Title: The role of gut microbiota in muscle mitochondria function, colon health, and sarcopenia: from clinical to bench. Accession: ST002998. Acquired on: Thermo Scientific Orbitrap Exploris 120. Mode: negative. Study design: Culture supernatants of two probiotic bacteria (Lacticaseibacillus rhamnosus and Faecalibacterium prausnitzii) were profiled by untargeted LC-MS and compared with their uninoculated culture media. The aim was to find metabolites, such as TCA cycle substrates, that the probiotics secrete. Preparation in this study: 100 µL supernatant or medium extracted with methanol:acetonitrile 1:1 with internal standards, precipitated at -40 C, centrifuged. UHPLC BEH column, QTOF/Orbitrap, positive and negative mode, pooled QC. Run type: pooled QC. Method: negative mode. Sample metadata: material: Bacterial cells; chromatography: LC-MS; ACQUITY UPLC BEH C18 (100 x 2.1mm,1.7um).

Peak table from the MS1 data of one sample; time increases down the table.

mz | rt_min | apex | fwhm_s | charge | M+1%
785.7 | 1.60 | 1.6e5 | 7 | - | -
1033.7 | 1.60 | 1.4e5 | 6 | - | -
1035.0 | 1.60 | 1.2e5 | 5 | - | -
1172.7 | 1.60 | 1.1e5 | 3 | - | -
917.5 | 1.60 | 1.1e5 | 3 | - | -
1048.0 | 1.60 | 1.0e5 | 5 | - | -
932.8 | 1.60 | 1.0e5 | 4 | - | -
902.7 | 1.60 | 1.0e5 | 5 | - | -
1103.5 | 1.60 | 9.5e4 | 3 | - | -
659.3 | 1.60 | 8.4e4 | 5 | - | -
251.1 | 1.61 | 4.6e5 | 3 | - | -
944.0 | 1.61 | 4.5e5 | 6 | 1 | 46
945.5 | 1.61 | 3.5e5 | 7 | - | -
1014.7 | 1.61 | 2.4e5 | 6 | - | -
694.0 | 1.61 | 2.3e5 | 7 | - | -
892.5 | 1.61 | 1.9e5 | 5 | - | -
1104.0 | 1.61 | 1.7e5 | 5 | 1 | 101
891.5 | 1.61 | 1.5e5 | 5 | - | -
731.5 | 1.61 | 1.3e5 | 4 | - | -
731.0 | 1.61 | 1.3e5 | 6 | - | -
834.7 | 1.61 | 1.2e5 | 3 | - | -
677.0 | 1.61 | 1.2e5 | 7 | - | -
1065.2 | 1.61 | 1.1e5 | 5 | - | -
783.5 | 1.61 | 1.1e5 | 4 | - | -
1184.5 | 1.61 | 1.0e5 | 5 | - | -
889.1 | 1.61 | 9.6e4 | 4 | - | -
800.0 | 1.61 | 9.4e4 | 5 | - | -
1080.9 | 1.61 | 9.1e4 | 3 | - | -
1120.2 | 1.61 | 7.5e4 | 4 | - | -
837.4 | 1.62 | 3.8e5 | 9 | - | -
839.3 | 1.62 | 3.4e5 | 9 | - | -
838.7 | 1.62 | 3.3e5 | 3 | - | -
102.0 | 1.62 | 3.1e5 | 12 | - | -
836.7 | 1.62 | 3.0e5 | 4 | 1 | 70
978.0 | 1.62 | 2.5e5 | 7 | - | -
927.7 | 1.62 | 1.7e5 | 5 | - | -
840.7 | 1.62 | 1.7e5 | 4 | 1 | 76
1117.3 | 1.62 | 1.1e5 | 3 | - | -
247.0 | 1.64 | 1.3e6 | 5 | - | -
128.0 | 1.64 | 1.2e6 | 9 | - | -
367.9 | 1.64 | 6.9e5 | 3 | - | -
204.1 | 1.64 | 5.8e5 | 3 | - | -
274.1 | 1.64 | 5.0e5 | 11 | - | -
316.1 | 1.64 | 4.0e5 | 4 | - | -
246.1 | 1.64 | 3.8e5 | 3 | - | -
165.0 | 1.64 | 3.7e5 | 15 | - | -
150.1 | 1.64 | 3.5e5 | 3 | - | -
125.0 | 1.64 | 3.4e5 | 3 | - | -
313.1 | 1.65 | 2.0e6 | 3 | 1 | 21
235.0 | 1.65 | 1.8e6 | 5 | - | -
213.1 | 1.65 | 1.5e6 | 2 | - | -
307.1 | 1.65 | 1.2e6 | 3 | - | -
223.0 | 1.65 | 1.1e6 | 5 | - | -
182.0 | 1.65 | 1.1e6 | 3 | - | -
293.1 | 1.65 | 9.6e5 | 3 | - | -
264.0 | 1.65 | 7.8e5 | 3 | - | -
196.0 | 1.65 | 7.6e5 | 3 | - | -
451.3 | 1.65 | 7.4e5 | 7 | - | -
340.2 | 1.65 | 7.1e5 | 3 | - | -
248.1 | 1.65 | 6.5e5 | 11 | - | -
315.1 | 1.65 | 6.0e5 | 3 | - | -
360.2 | 1.65 | 5.2e5 | 3 | - | -
301.2 | 1.65 | 4.6e5 | 5 | - | -
350.1 | 1.65 | 4.5e5 | 3 | - | -
220.1 | 1.65 | 4.5e5 | 3 | - | -
300.0 | 1.65 | 3.5e5 | 3 | - | -
331.2 | 1.65 | 3.3e5 | 3 | - | -
200.1 | 1.65 | 3.2e5 | 9 | - | -
176.0 | 1.65 | 3.2e5 | 4 | - | -
239.1 | 1.65 | 2.9e5 | 3 | - | -
253.1 | 1.65 | 2.9e5 | 3 | - | -
222.1 | 1.65 | 2.1e5 | 3 | - | -
441.2 | 1.65 | 1.8e5 | 5 | - | -
120.0 | 1.65 | 1.5e5 | 6 | - | -
290.1 | 1.66 | 1.9e6 | 3 | - | -
201.1 | 1.66 | 1.8e6 | 3 | - | -
324.1 | 1.66 | 1.2e6 | 5 | 1 | 25
99.0 | 1.66 | 1.1e6 | 5 | - | -
335.1 | 1.66 | 9.4e5 | 3 | - | -
275.1 | 1.66 | 8.8e5 | 3 | - | -
191.0 | 1.66 | 7.8e5 | 7 | - | -
345.1 | 1.66 | 5.4e5 | 3 | - | -
333.1 | 1.66 | 5.2e5 | 3 | - | -
231.1 | 1.66 | 4.5e5 | 3 | - | -
225.0 | 1.66 | 4.4e5 | 5 | - | -
294.1 | 1.66 | 4.2e5 | 4 | - | -
218.1 | 1.66 | 3.6e5 | 3 | - | -
363.1 | 1.66 | 3.6e5 | 3 | - | -
299.2 | 1.66 | 3.4e5 | 3 | - | -
245.1 | 1.66 | 3.3e5 | 3 | - | -
491.3 | 1.66 | 3.0e5 | 3 | - | -
209.0 | 1.66 | 2.8e5 | 4 | - | -
368.2 | 1.66 | 2.6e5 | 9 | - | -
126.0 | 1.66 | 2.5e5 | 3 | - | -
469.2 | 1.66 | 2.3e5 | 4 | - | -
370.2 | 1.66 | 2.3e5 | 4 | - | -
437.3 | 1.66 | 2.2e5 | 14 | - | -
268.1 | 1.66 | 2.2e5 | 5 | - | -
347.1 | 1.66 | 2.2e5 | 5 | - | -
298.1 | 1.66 | 1.4e5 | 5 | - | -
382.2 | 1.66 | 1.3e5 | 8 | - | -
429.2 | 1.66 | 1.2e5 | 3 | - | -
359.1 | 1.66 | 9.8e4 | 3 | - | -
117.0 | 1.67 | 2.0e6 | 3 | - | -
138.0 | 1.67 | 1.9e6 | 3 | - | -
157.0 | 1.67 | 1.9e6 | 4 | - | -
169.0 | 1.67 | 1.1e6 | 4 | - | -
232.1 | 1.67 | 8.0e5 | 11 | - | -
180.0 | 1.67 | 7.5e5 | 4 | - | -
348.0 | 1.67 | 7.2e5 | 4 | 1 | 11
137.0 | 1.68 | 1.9e6 | 4 | - | -
281.1 | 1.68 | 9.7e5 | 5 | - | -
110.0 | 1.68 | 9.0e5 | 3 | - | -
214.1 | 1.68 | 8.8e5 | 5 | - | -
323.1 | 1.68 | 2.3e5 | 7 | - | -
151.1 | 1.68 | 1.6e5 | 6 | - | -
436.2 | 1.68 | 1.0e5 | 4 | - | -
255.2 | 1.69 | 7.2e5 | 33 | - | -
153.0 | 1.69 | 6.6e5 | 5 | - | -
198.0 | 1.70 | 1.6e6 | 4 | - | -
440.2 | 1.70 | 5.4e5 | 3 | - | -
362.2 | 1.70 | 4.9e5 | 6 | - | -
276.1 | 1.70 | 4.8e5 | 8 | - | -
455.3 | 1.70 | 3.8e5 | 7 | - | -
288.1 | 1.71 | 1.3e6 | 3 | - | -
230.1 | 1.71 | 1.2e6 | 5 | - | -
260.1 | 1.71 | 1.0e6 | 8 | - | -
380.2 | 1.71 | 8.6e5 | 9 | 1 | 22
272.1 | 1.71 | 7.5e5 | 7 | - | -
367.2 | 1.71 | 7.4e5 | 5 | - | -
256.1 | 1.71 | 5.0e5 | 7 | - | -
386.2 | 1.71 | 4.6e5 | 7 | 1 | 42
284.1 | 1.71 | 4.6e5 | 4 | - | -
393.1 | 1.71 | 3.9e5 | 4 | - | -
400.2 | 1.71 | 3.8e5 | 5 | - | -
398.2 | 1.71 | 3.0e5 | 9 | - | -
122.1 | 1.71 | 2.1e5 | 4 | - | -
439.1 | 1.71 | 1.9e5 | 5 | - | -
343.1 | 1.72 | 2.5e6 | 5 | 1 | 13
164.0 | 1.72 | 1.6e6 | 7 | - | -
407.2 | 1.72 | 2.9e5 | 4 | 1 | 33
602.4 | 1.72 | 2.6e5 | 4 | - | -
576.4 | 1.72 | 2.0e5 | 3 | - | -
332.1 | 1.72 | 1.7e5 | 4 | - | -
409.1 | 1.72 | 1.3e5 | 5 | - | -
305.1 | 1.74 | 1.7e6 | 5 | - | -
172.0 | 1.74 | 1.6e6 | 6 | - | -
154.0 | 1.74 | 1.1e6 | 6 | - | -
178.0 | 1.74 | 8.9e5 | 3 | - | -
293.1 | 1.74 | 7.2e5 | 4 | - | -
315.1 | 1.74 | 3.6e5 | 6 | - | -
377.1 | 1.74 | 2.7e5 | 3 | - | -
497.3 | 1.74 | 2.3e5 | 4 | - | -
267.1 | 1.74 | 2.0e5 | 12 | - | -
431.1 | 1.74 | 1.9e5 | 5 | - | -
412.2 | 1.74 | 1.6e5 | 5 | - | -
406.2 | 1.74 | 1.4e5 | 7 | - | -
96.0 | 1.74 | 1.1e5 | 9 | - | -
360.2 | 1.75 | 2.0e6 | 6 | - | -
199.1 | 1.75 | 1.8e6 | 5 | - | -
162.0 | 1.75 | 1.2e6 | 6 | - | -
346.1 | 1.75 | 6.1e5 | 5 | - | -
396.2 | 1.75 | 5.7e5 | 6 | 1 | 25
307.1 | 1.75 | 4.9e5 | 5 | - | -
477.3 | 1.75 | 4.8e5 | 6 | - | -
208.1 | 1.75 | 3.6e5 | 6 | - | -
135.9 | 1.75 | 3.1e5 | 19 | - | -
395.1 | 1.75 | 3.0e5 | 7 | - | -
501.3 | 1.75 | 2.8e5 | 5 | - | -
318.1 | 1.75 | 2.1e5 | 13 | - | -
209.0 | 1.75 | 2.1e5 | 4 | - | -
517.3 | 1.75 | 1.8e5 | 5 | - | -
585.2 | 1.75 | 1.8e5 | 8 | - | -
414.1 | 1.75 | 1.0e5 | 3 | - | -
246.1 | 1.76 | 1.0e6 | 5 | - | -
224.0 | 1.76 | 7.4e5 | 4 | - | -
355.9 | 1.76 | 7.1e5 | 3 | - | -
415.2 | 1.76 | 6.6e5 | 3 | - | -
348.2 | 1.76 | 5.1e5 | 3 | - | -
467.2 | 1.76 | 3.4e5 | 5 | - | -
456.2 | 1.76 | 2.4e5 | 3 | - | -
435.2 | 1.76 | 2.3e5 | 4 | - | -
549.3 | 1.76 | 2.1e5 | 5 | - | -
352.2 | 1.76 | 1.4e5 | 8 | - | -
404.1 | 1.76 | 1.1e5 | 3 | - | -
580.2 | 1.76 | 1.0e5 | 8 | - | -
163.0 | 1.77 | 8.7e5 | 5 | - | -
254.1 | 1.77 | 7.8e5 | 5 | - | -
239.0 | 1.77 | 6.6e5 | 3 | - | -
452.2 | 1.77 | 5.5e5 | 4 | 1 | 30
145.1 | 1.77 | 4.8e5 | 5 | - | -
487.1 | 1.77 | 2.6e5 | 5 | - | -
74.0 | 1.77 | 1.9e5 | 10 | - | -
394.1 | 1.77 | 1.7e5 | 6 | - | -
465.1 | 1.77 | 1.7e5 | 5 | - | -
633.4 | 1.77 | 1.1e5 | 6 | - | -
144.0 | 1.78 | 2.1e6 | 9 | - | -
100.0 | 1.78 | 2.0e6 | 8 | - | -
250.1 | 1.78 | 1.6e6 | 3 | - | -
222.1 | 1.78 | 1.2e6 | 5 | - | -
218.1 | 1.78 | 1.2e6 | 3 | 1 | 24
472.2 | 1.78 | 1.1e6 | 4 | 1 | 32
283.3 | 1.78 | 4.9e5 | 40 | - | -
419.2 | 1.78 | 3.5e5 | 6 | - | -
530.1 | 1.78 | 2.0e5 | 3 | - | -
72.0 | 1.78 | 1.3e5 | 8 | - | -
458.1 | 1.79 | 1.6e6 | 3 | 1 | 28
85.0 | 1.79 | 1.1e6 | 8 | - | -
348.2 | 1.79 | 9.3e5 | 3 | 1 | 19
195.1 | 1.79 | 7.0e5 | 4 | - | -
175.0 | 1.79 | 6.6e5 | 11 | - | -
420.1 | 1.79 | 6.5e5 | 4 | - | -
361.1 | 1.79 | 5.9e5 | 7 | - | -
240.1 | 1.79 | 5.5e5 | 5 | - | -
384.2 | 1.79 | 3.8e5 | 3 | - | -
389.2 | 1.79 | 3.6e5 | 6 | - | -
353.1 | 1.79 | 2.8e5 | 5 | - | -
268.1 | 1.79 | 2.4e5 | 5 | - | -
392.2 | 1.79 | 1.0e5 | 4 | - | -
187.1 | 1.80 | 2.2e6 | 3 | - | -
190.1 | 1.80 | 9.0e5 | 3 | - | -
227.0 | 1.80 | 8.4e5 | 3 | - | -
554.3 | 1.80 | 6.9e5 | 3 | 1 | 29
167.0 | 1.80 | 6.7e5 | 7 | - | -
534.3 | 1.80 | 6.6e5 | 5 | - | -
449.2 | 1.80 | 6.2e5 | 3 | - | -
321.1 | 1.80 | 6.0e5 | 7 | - | -
301.1 | 1.80 | 5.0e5 | 11 | - | -
460.1 | 1.80 | 4.8e5 | 3 | - | -
541.2 | 1.80 | 2.7e5 | 3 | - | -
457.2 | 1.80 | 2.7e5 | 4 | - | -
481.2 | 1.80 | 2.6e5 | 4 | - | -
308.1 | 1.80 | 2.4e5 | 4 | - | -
470.2 | 1.80 | 1.7e5 | 5 | - | -
204.0 | 1.80 | 1.5e5 | 11 | - | -
247.0 | 1.81 | 1.1e6 | 4 | - | -
275.1 | 1.81 | 9.7e5 | 4 | - | -
210.1 | 1.81 | 6.8e5 | 5 | - | -
279.1 | 1.81 | 5.0e5 | 7 | - | -
483.2 | 1.81 | 4.5e5 | 3 | - | -
325.2 | 1.81 | 3.7e5 | 4 | - | -
552.3 | 1.81 | 3.5e5 | 3 | - | -
507.3 | 1.81 | 3.5e5 | 3 | - | -
487.3 | 1.81 | 2.8e5 | 3 | - | -
545.2 | 1.81 | 2.8e5 | 3 | - | -
402.3 | 1.81 | 2.8e5 | 3 | - | -
345.1 | 1.81 | 2.8e5 | 3 | - | -
478.2 | 1.81 | 2.5e5 | 5 | - | -
430.2 | 1.81 | 2.1e5 | 3 | - | -
530.3 | 1.81 | 1.4e5 | 3 | - | -
338.1 | 1.82 | 1.8e6 | 5 | - | -
443.2 | 1.82 | 1.4e6 | 4 | 1 | 23
385.1 | 1.82 | 8.7e5 | 5 | - | -
280.1 | 1.82 | 7.9e5 | 4 | - | -
108.0 | 1.82 | 7.4e5 | 3 | - | -
255.1 | 1.82 | 6.2e5 | 5 | - | -
84.0 | 1.82 | 6.0e5 | 23 | - | -
454.2 | 1.82 | 5.4e5 | 3 | - | -
138.1 | 1.82 | 5.1e5 | 4 | - | -
525.3 | 1.82 | 5.1e5 | 3 | - | -
505.3 | 1.82 | 5.0e5 | 3 | - | -
440.2 | 1.82 | 3.7e5 | 5 | - | -
441.3 | 1.82 | 3.5e5 | 4 | - | -
523.3 | 1.82 | 3.4e5 | 3 | - | -
467.3 | 1.82 | 3.4e5 | 5 | 1 | 31
501.3 | 1.82 | 3.1e5 | 5 | 1 | 34
447.2 | 1.82 | 1.6e5 | 9 | - | -
519.2 | 1.82 | 1.1e5 | 9 | - | -
317.1 | 1.83 | 2.3e6 | 11 | - | -
441.2 | 1.83 | 1.9e6 | 4 | 1 | 20
117.0 | 1.83 | 1.6e6 | 7 | - | -
281.1 | 1.83 | 8.1e5 | 8 | - | -
319.1 | 1.83 | 7.7e5 | 11 | - | -
474.1 | 1.83 | 6.9e5 | 5 | 1 | 25
543.2 | 1.83 | 5.0e5 | 4 | - | -
407.1 | 1.83 | 4.0e5 | 5 | - | -
476.2 | 1.83 | 3.6e5 | 3 | - | -
252.0 | 1.83 | 3.0e5 | 8 | - | -
282.1 | 1.83 | 2.7e5 | 5 | - | -
351.1 | 1.83 | 1.1e5 | 23 | - | -
266.1 | 1.85 | 1.9e6 | 2 | 1 | 21
337.1 | 1.85 | 6.2e5 | 5 | - | -
225.1 | 1.85 | 5.6e5 | 5 | - | -
561.3 | 1.85 | 3.5e5 | 3 | - | -
469.1 | 1.85 | 2.7e5 | 7 | - | -
509.2 | 1.85 | 1.3e5 | 7 | - | -
571.2 | 1.85 | 1.0e5 | 6 | - | -
335.1 | 1.86 | 2.0e6 | 5 | 1 | 17
131.0 | 1.86 | 1.7e6 | 11 | - | -
155.0 | 1.86 | 1.2e6 | 3 | - | -
119.0 | 1.86 | 1.1e6 | 15 | - | -
203.1 | 1.86 | 5.2e5 | 7 | - | -
289.1 | 1.86 | 5.1e5 | 9 | - | -
292.1 | 1.86 | 4.2e5 | 4 | - | -
83.0 | 1.86 | 3.7e5 | 14 | - | -
650.3 | 1.86 | 2.7e5 | 3 | - | -
616.3 | 1.86 | 2.5e5 | 10 | - | -
322.2 | 1.86 | 1.9e5 | 5 | - | -
308.1 | 1.86 | 1.7e5 | 5 | - | -
598.3 | 1.86 | 1.3e5 | 6 | - | -
382.2 | 1.86 | 1.3e5 | 9 | - | -
340.2 | 1.86 | 1.2e5 | 7 | - | -
572.3 | 1.86 | 8.0e4 | 4 | - | -
278.1 | 1.87 | 2.0e6 | 6 | - | -
367.1 | 1.87 | 1.8e6 | 7 | 1 | 14
372.1 | 1.87 | 1.4e6 | 5 | - | -
363.1 | 1.87 | 1.3e6 | 3 | - | -
581.2 | 1.87 | 1.0e6 | 4 | 1 | 26
143.0 | 1.87 | 8.0e5 | 8 | - | -
496.2 | 1.87 | 7.7e5 | 4 | - | -
467.3 | 1.87 | 6.0e5 | 4 | 1 | 26
366.1 | 1.87 | 4.5e5 | 7 | - | -
139.1 | 1.87 | 4.3e5 | 3 | - | -
205.1 | 1.87 | 4.1e5 | 5 | - | -
473.3 | 1.87 | 3.0e5 | 5 | - | -
451.2 | 1.87 | 2.9e5 | 3 | - | -
248.1 | 1.87 | 2.8e5 | 9 | - | -
520.2 | 1.87 | 2.7e5 | 4 | - | -
777.4 | 1.87 | 2.6e5 | 4 | - | -
568.3 | 1.87 | 2.5e5 | 3 | - | -
95.0 | 1.87 | 2.0e5 | 21 | - | -
563.2 | 1.87 | 1.8e5 | 7 | - | -
546.2 | 1.87 | 1.7e5 | 6 | - | -
405.2 | 1.87 | 1.7e5 | 9 | - | -
448.2 | 1.87 | 1.2e5 | 7 | - | -
334.1 | 1.88 | 1.1e6 | 4 | - | -
149.0 | 1.88 | 6.9e5 | 9 | 1 | 20
411.1 | 1.88 | 6.7e5 | 3 | - | -
364.1 | 1.88 | 6.3e5 | 5 | - | -
356.1 | 1.88 | 4.6e5 | 2 | - | -
503.3 | 1.88 | 3.3e5 | 4 | - | -
485.2 | 1.88 | 2.8e5 | 4 | - | -
446.1 | 1.88 | 2.6e5 | 3 | - | -
521.3 | 1.88 | 1.8e5 | 9 | - | -
466.1 | 1.88 | 1.1e5 | 5 | - | -
489.2 | 1.88 | 8.2e4 | 5 | - | -
249.1 | 1.89 | 2.4e6 | 5 | - | -
359.1 | 1.89 | 1.2e6 | 4 | - | -
277.1 | 1.89 | 6.2e5 | 4 | - | -
566.2 | 1.89 | 4.6e5 | 3 | - | -
270.0 | 1.89 | 4.3e5 | 4 | - | -
471.3 | 1.89 | 3.6e5 | 7 | - | -
297.1 | 1.89 | 2.9e5 | 4 | - | -
166.1 | 1.89 | 2.3e5 | 5 | - | -
124.0 | 1.89 | 2.0e5 | 8 | - | -
397.1 | 1.89 | 1.9e5 | 6 | - | -
242.1 | 1.89 | 1.7e5 | 14 | - | -
495.2 | 1.89 | 1.6e5 | 7 | - | -
245.1 | 1.90 | 2.4e6 | 3 | - | -
246.1 | 1.90 | 1.8e6 | 4 | - | -
279.1 | 1.90 | 1.5e6 | 3 | - | -
199.1 | 1.90 | 1.3e6 | 7 | - | -
306.1 | 1.90 | 1.2e6 | 4 | - | -
378.2 | 1.90 | 9.9e5 | 4 | - | -
364.2 | 1.90 | 9.3e5 | 3 | - | -
370.1 | 1.90 | 6.6e5 | 3 | - | -
254.1 | 1.90 | 5.4e5 | 3 | - | -
459.1 | 1.90 | 5.0e5 | 5 | - | -
669.4 | 1.90 | 4.0e5 | 12 | - | -
298.1 | 1.90 | 3.8e5 | 5 | - | -
392.1 | 1.90 | 3.4e5 | 4 | - | -
281.2 | 1.90 | 2.5e5 | 30 | - | -
515.2 | 1.90 | 2.3e5 | 7 | 1 | 44
508.3 | 1.90 | 2.2e5 | 5 | - | -
457.3 | 1.90 | 2.1e5 | 5 | - | -
386.2 | 1.90 | 1.8e5 | 4 | - | -
333.1 | 1.90 | 1.1e5 | 5 | - | -
185.1 | 1.91 | 7.9e5 | 5 | - | -
492.2 | 1.91 | 5.9e5 | 10 | 1 | 26
506.3 | 1.91 | 3.3e5 | 5 | - | -
189.1 | 1.91 | 3.3e5 | 9 | - | -
331.2 | 1.91 | 1.6e5 | 11 | - | -
86.0 | 1.91 | 1.5e5 | 13 | - | -
534.3 | 1.91 | 7.3e4 | 3 | - | -
406.2 | 1.92 | 6.5e5 | 4 | - | -
339.1 | 1.92 | 6.3e5 | 4 | - | -
507.2 | 1.92 | 3.8e5 | 4 | - | -
547.3 | 1.92 | 1.5e5 | 15 | - | -
256.1 | 1.93 | 4.8e5 | 5 | - | -
111.0 | 1.93 | 3.6e5 | 17 | - | -
682.3 | 1.93 | 2.3e5 | 4 | - | -
97.0 | 1.93 | 2.0e5 | 28 | - | -
636.3 | 1.93 | 1.8e5 | 3 | - | -
96.0 | 1.93 | 1.8e5 | 7 | - | -
296.1 | 1.94 | 1.3e6 | 5 | - | -
271.1 | 1.94 | 1.1e6 | 5 | - | -
378.2 | 1.94 | 7.6e5 | 4 | - | -
153.0 | 1.94 | 7.2e5 | 5 | - | -
505.2 | 1.94 | 3.4e5 | 3 | - | -
330.1 | 1.94 | 3.4e5 | 8 | - | -
490.2 | 1.94 | 3.4e5 | 5 | - | -
152.0 | 1.94 | 3.1e5 | 3 | - | -
709.4 | 1.94 | 2.6e5 | 3 | - | -
514.2 | 1.94 | 2.4e5 | 7 | - | -
412.1 | 1.94 | 1.9e5 | 14 | - | -
667.4 | 1.94 | 1.6e5 | 3 | - | -
345.1 | 1.94 | 1.1e5 | 8 | - | -
397.2 | 1.94 | 9.8e4 | 5 | - | -
184.1 | 1.96 | 2.5e6 | 5 | - | -
355.1 | 1.96 | 2.4e6 | 5 | 1 | 12
